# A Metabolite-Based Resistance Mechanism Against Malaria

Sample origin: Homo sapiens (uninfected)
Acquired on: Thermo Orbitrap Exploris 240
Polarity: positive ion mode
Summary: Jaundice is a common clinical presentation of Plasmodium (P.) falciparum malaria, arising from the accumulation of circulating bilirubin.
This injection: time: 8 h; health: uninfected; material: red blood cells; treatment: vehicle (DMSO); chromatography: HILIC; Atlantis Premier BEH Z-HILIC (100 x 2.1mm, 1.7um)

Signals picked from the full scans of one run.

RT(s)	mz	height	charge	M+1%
786	355.250	1.5e5	-	-
786	129.113	1.3e5	-	-
786	182.136	1.3e5	-	-
786	896.587	1.3e5	-	-
786	112.087	1.2e5	-	-
786	841.668	1.1e5	-	-
786	852.306	9.7e4	-	-
786	893.470	7.5e4	-	-
786	896.763	7.3e4	-	-
786	311.051	7.1e4	-	-
786	838.108	6.9e4	-	-
786	846.552	6.9e4	3	111
786	888.349	6.4e4	-	-
786	132.077	6.4e4	-	-
786	453.227	5.9e4	-	-
787	890.410	1.1e5	-	-
787	852.473	9.1e4	-	-
787	846.720	8.6e4	3	79
787	506.996	7.0e4	-	-
787	891.882	6.6e4	-	-
788	890.469	1.5e5	-	-
788	127.098	1.2e5	-	-
788	721.335	1.1e5	-	-
788	779.426	6.8e4	-	-
788	415.036	6.4e4	-	-
788	604.973	6.2e4	-	-
788	794.683	6.2e4	-	-
788	843.387	6.1e4	-	-
788	375.223	1.1e5	-	-
788	896.350	5.9e4	-	-
789	666.131	1.3e5	1	30
790	797.527	6.8e4	-	-
791	528.838	7.2e4	-	-
792	188.957	1.1e5	-	-
792	190.957	9.9e4	-	-
792	236.957	6.7e4	-	-
793	430.861	2.1e5	-	-
793	249.071	1.2e5	-	-
793	452.843	7.3e4	-	-
794	332.884	1.1e5	-	-
794	373.911	1.1e5	-	-
794	293.907	6.6e4	-	-
795	335.931	7.5e4	-	-
796	431.072	5.3e5	1	9
796	308.064	1.1e5	-	-
797	721.239	7.7e4	-	-
800	796.842	1.1e5	-	-
800	273.138	6.8e4	-	-
801	779.791	6.2e4	-	-
802	721.192	6.8e4	-	-
802	847.055	6.3e4	-	-
803	84.081	4.9e5	1	6
803	89.097	2.5e5	-	-
803	152.129	6.6e4	-	-
803	799.580	6.5e4	-	-
804	130.086	4.5e5	-	-
804	136.106	1.5e5	-	-
804	896.825	8.3e4	-	-
804	175.115	7.8e4	-	-
805	169.095	1.3e5	-	-
805	843.499	1.1e5	-	-
805	798.316	6.7e4	-	-
806	779.609	7.8e4	-	-
808	756.400	8.8e4	-	-
809	757.551	1.3e5	-	-
810	846.721	1.1e5	-	-
810	275.934	9.8e4	-	-
810	846.776	9.5e4	-	-
810	278.880	8.3e4	-	-
811	262.907	8.4e4	-	-
812	796.789	1.3e5	-	-
812	218.984	1.2e5	-	-
812	843.443	1.1e5	-	-
812	799.840	6.6e4	-	-
812	843.332	6.3e4	1	72
812	233.186	6.2e4	-	-
813	425.196	1.6e5	1	22
813	205.118	1.5e5	-	-
813	889.763	1.2e5	-	-
813	799.159	9.6e4	-	-
813	798.210	7.5e4	-	-
814	375.321	2.0e5	-	-
814	249.045	1.2e5	-	-
814	262.139	9.4e4	-	-
814	241.031	9.3e4	-	-
814	759.201	6.0e4	-	-
815	799.580	5.9e4	-	-
815	349.208	9.1e4	-	-
815	891.295	8.5e4	1	70
815	805.792	8.0e4	-	-
815	190.126	6.5e4	-	-
815	838.998	6.3e4	-	-
816	489.114	1.0e5	-	-
816	842.499	8.9e4	-	-
816	842.333	7.2e4	2	52
817	337.171	2.0e5	-	-
817	837.940	8.1e4	-	-
817	796.368	7.5e4	-	-
817	779.791	7.5e4	-	-
817	846.998	6.2e4	-	-
818	844.552	8.9e4	-	-
819	838.776	7.6e4	1	56
819	838.887	6.9e4	-	-
819	759.651	5.9e4	-	-
821	374.301	1.2e5	-	-
821	793.839	6.1e4	-	-
822	892.175	9.7e4	-	-
822	842.278	9.5e4	-	-
822	857.167	8.0e4	-	-
822	839.334	6.6e4	-	-
822	74.098	6.2e4	-	-
823	351.206	2.7e5	-	-
823	757.501	2.1e5	-	-
823	133.093	8.8e4	-	-
823	842.111	8.8e4	-	-
823	798.421	7.5e4	-	-
823	850.393	7.3e4	-	-
823	894.233	6.9e4	-	-
823	844.276	6.5e4	-	-
824	841.835	1.4e5	-	-
824	850.447	9.8e4	-	-
824	891.410	8.8e4	-	-
824	887.112	7.2e4	-	-
824	723.288	6.6e4	-	-
824	232.165	6.3e4	-	-
824	894.585	6.3e4	1	75
824	675.867	6.0e4	-	-
825	483.122	1.3e5	-	-
825	133.100	1.2e5	-	-
825	373.014	1.1e5	-	-
825	129.138	1.1e5	-	-
825	138.114	9.3e4	-	-
825	799.633	8.9e4	-	-
825	888.174	8.3e4	-	-
825	887.290	8.0e4	-	-
825	799.686	7.8e4	-	-
825	147.162	7.3e4	-	-
825	217.049	6.4e4	-	-
825	838.220	6.4e4	-	-
825	797.947	6.3e4	-	-
826	759.402	1.7e5	-	-
826	721.430	1.3e5	-	-
826	896.291	1.3e5	-	-
826	798.157	1.3e5	-	-
826	265.187	1.2e5	-	-
826	846.665	1.0e5	-	-
826	275.038	9.1e4	-	-
826	401.110	9.0e4	-	-
826	218.186	8.9e4	-	-
826	850.504	8.2e4	-	-
826	844.054	8.1e4	-	-
826	839.720	7.9e4	2	151
826	385.145	7.8e4	-	-
826	321.106	7.2e4	-	-
826	277.104	6.1e4	-	-
827	147.168	4.0e5	-	-
827	117.074	2.8e5	-	-
827	72.081	2.7e5	-	-
827	757.452	2.4e5	-	-
827	757.101	2.2e5	-	-
827	203.223	2.1e5	-	-
827	133.100	1.5e5	-	-
827	889.645	1.2e5	-	-
827	155.079	9.5e4	-	-
827	177.061	8.8e4	-	-
827	842.056	8.3e4	-	-
827	251.185	7.9e4	-	-
827	850.111	7.3e4	-	-
827	799.000	7.2e4	-	-
827	888.350	7.1e4	-	-
827	758.001	6.4e4	-	-
827	840.944	1.6e5	-	-
827	888.232	1.1e5	-	-
827	896.879	8.7e4	-	-
827	800.260	6.1e4	-	-
828	757.151	3.2e5	-	-
828	796.790	2.4e5	-	-
828	896.646	1.8e5	-	-
828	896.469	1.3e5	-	-
828	882.353	1.1e5	-	-
828	888.881	9.8e4	-	-
828	843.946	9.3e4	-	-
828	888.646	8.5e4	-	-
828	837.885	8.2e4	2	58
828	103.123	7.2e4	-	-
829	890.411	2.2e5	-	-
829	802.314	6.0e4	-	-
829	842.889	6.0e4	3	104
830	846.942	1.4e5	-	-
830	890.058	7.8e4	-	-
830	800.155	7.7e4	-	-
831	374.301	1.2e5	-	-
831	892.352	8.4e4	-	-
832	721.096	9.2e4	-	-
832	887.406	7.9e4	-	-
832	794.050	7.4e4	-	-
832	890.117	6.6e4	-	-
832	894.053	5.9e4	-	-
833	799.891	7.6e4	-	-
834	723.383	8.9e4	-	-
